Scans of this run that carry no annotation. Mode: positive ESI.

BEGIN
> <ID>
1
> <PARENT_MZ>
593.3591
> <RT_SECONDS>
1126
(244.215,100) / (157.147,41) / (245.217,20) / (227.213,19) / (86.060,9)
(158.150,7) / (274.212,7) / (189.136,6) / (114.090,6) / (508.226,6)
(156.138,5) / (73.052,5) / (504.222,5) / (127.112,5)
END

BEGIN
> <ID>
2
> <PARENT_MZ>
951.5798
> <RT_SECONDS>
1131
(951.578,100) / (364.142,12) / (365.153,12) / (366.155,10) / (338.126,8)
(278.209,7) / (293.222,7) / (949.580,7) / (262.215,7) / (198.990,5)
END

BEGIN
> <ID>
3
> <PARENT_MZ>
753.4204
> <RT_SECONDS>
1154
(753.416,100) / (119.085,5)
END

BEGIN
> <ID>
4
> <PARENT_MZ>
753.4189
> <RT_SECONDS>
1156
(753.419,100) / (101.071,10) / (119.085,4)
END

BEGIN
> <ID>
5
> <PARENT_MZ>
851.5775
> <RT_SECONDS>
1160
(199.144,100) / (119.086,25) / (200.148,13) / (653.441,8) / (654.446,3)
(197.129,2) / (120.089,2) / (197.164,2)
END

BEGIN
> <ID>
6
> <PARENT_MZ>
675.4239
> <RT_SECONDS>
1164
(675.423,100) / (119.085,3)
END

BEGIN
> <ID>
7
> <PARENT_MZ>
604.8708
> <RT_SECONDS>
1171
(244.215,100) / (157.146,35) / (272.245,33) / (245.216,17) / (227.212,16)
(185.177,10) / (86.060,10) / (255.244,8) / (273.248,7) / (114.091,7)
(504.222,6) / (73.053,6) / (274.212,6) / (100.075,5)
END

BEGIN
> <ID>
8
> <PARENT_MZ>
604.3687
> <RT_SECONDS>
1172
(244.215,100) / (157.147,38) / (272.246,28) / (245.217,18) / (227.213,16)
(185.178,12) / (86.060,12) / (274.212,9) / (73.052,8) / (504.226,7)
(114.091,6) / (127.112,6) / (273.250,6) / (189.137,6)
END

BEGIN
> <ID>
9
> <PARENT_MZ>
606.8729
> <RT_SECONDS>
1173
(244.214,100) / (157.146,37) / (272.246,31) / (245.216,18) / (227.212,16)
(86.060,11) / (185.178,9) / (73.053,7) / (114.092,7) / (274.212,6)
(158.151,6) / (504.226,6) / (273.248,6) / (128.108,4)
END

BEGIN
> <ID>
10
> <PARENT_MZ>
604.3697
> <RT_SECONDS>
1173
(244.214,100) / (157.146,32) / (272.245,30) / (245.217,16) / (227.212,13)
(86.060,9) / (185.177,8) / (504.222,7) / (274.211,7) / (273.247,6)
(73.052,5) / (158.149,5) / (255.243,5) / (100.077,4)
END

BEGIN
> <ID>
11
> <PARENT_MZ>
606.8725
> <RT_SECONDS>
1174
(244.214,100) / (157.146,38) / (272.246,27) / (245.217,20) / (227.212,14)
(86.060,9) / (185.177,9) / (274.212,7) / (73.052,6) / (114.091,6)
(158.149,6) / (273.248,6) / (100.076,6) / (505.225,6)
END

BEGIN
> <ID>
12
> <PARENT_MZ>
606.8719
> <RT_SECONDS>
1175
(244.214,100) / (157.146,36) / (272.246,27) / (245.217,20) / (227.212,14)
(86.060,11) / (185.177,9) / (274.213,8) / (158.150,7) / (73.052,7)
(273.249,6) / (114.091,6) / (100.076,5) / (504.222,5)
END

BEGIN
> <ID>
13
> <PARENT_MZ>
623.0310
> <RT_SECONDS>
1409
(623.031,100) / (540.006,68) / (477.988,38) / (393.972,33) / (558.015,30)
(475.994,27) / (331.953,27) / (455.989,26) / (413.979,24) / (415.971,18)
(351.962,16) / (289.942,15) / (125.991,13) / (269.939,12)
END

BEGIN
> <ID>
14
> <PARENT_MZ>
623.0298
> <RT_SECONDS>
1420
(623.032,100) / (540.007,71) / (477.990,44) / (393.970,39) / (475.995,33)
(455.987,30) / (331.954,26) / (558.015,25) / (413.976,25) / (351.959,19)
(415.972,17) / (125.991,15) / (289.943,13) / (457.986,13)
END

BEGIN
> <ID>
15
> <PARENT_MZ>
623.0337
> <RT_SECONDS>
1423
(623.032,100) / (540.006,74) / (477.989,43) / (393.971,32) / (475.993,29)
(455.987,29) / (413.977,27) / (558.015,26) / (331.955,21) / (289.943,19)
(351.961,15) / (415.972,15) / (269.937,13) / (290.928,12)
END

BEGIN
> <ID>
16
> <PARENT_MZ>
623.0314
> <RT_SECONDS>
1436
(623.031,100) / (540.006,68) / (477.988,36) / (393.971,33) / (331.954,31)
(558.014,27) / (475.992,26) / (455.986,21) / (413.976,20) / (351.959,17)
(289.942,16) / (415.972,15) / (333.949,13) / (125.991,11)
END

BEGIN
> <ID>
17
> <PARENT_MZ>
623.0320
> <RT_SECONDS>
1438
(623.030,100) / (540.006,73) / (477.990,45) / (393.970,42) / (475.994,38)
(558.016,36) / (455.988,30) / (413.977,29) / (331.953,27) / (415.972,26)
(351.959,21) / (289.942,20) / (541.010,11) / (353.955,11)
END

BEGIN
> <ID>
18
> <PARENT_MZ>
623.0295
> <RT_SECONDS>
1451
(623.032,100) / (540.005,72) / (475.993,39) / (477.988,36) / (331.952,36)
(393.970,34) / (413.981,30) / (415.973,29) / (558.014,26) / (455.984,23)
END

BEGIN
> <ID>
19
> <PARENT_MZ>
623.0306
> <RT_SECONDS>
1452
(540.005,100) / (623.032,96) / (477.989,46) / (475.995,45) / (393.972,40)
(558.019,33) / (413.978,31) / (331.953,25)
END

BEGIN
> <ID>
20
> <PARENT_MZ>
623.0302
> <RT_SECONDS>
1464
(623.031,100) / (540.007,79) / (477.990,51) / (393.972,31)
END

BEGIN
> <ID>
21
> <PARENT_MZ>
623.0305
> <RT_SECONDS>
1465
(623.031,100) / (540.006,89) / (475.992,46) / (331.954,42) / (393.971,40)
(477.992,35) / (455.988,32) / (289.942,25)
END

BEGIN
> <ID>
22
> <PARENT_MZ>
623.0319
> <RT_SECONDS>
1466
(623.032,100) / (540.007,83) / (393.973,53) / (477.989,52) / (455.989,39)
(558.019,37) / (331.953,35) / (413.976,35) / (289.943,33) / (475.995,33)
END

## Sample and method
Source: Burkholderia cenocepacia
Acquired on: impact II
Sample: strain: K56-2; genotype: wild type; method: positive mode, impact II; medium: M9 minimal medium; extract: C18 SPE
Dataset: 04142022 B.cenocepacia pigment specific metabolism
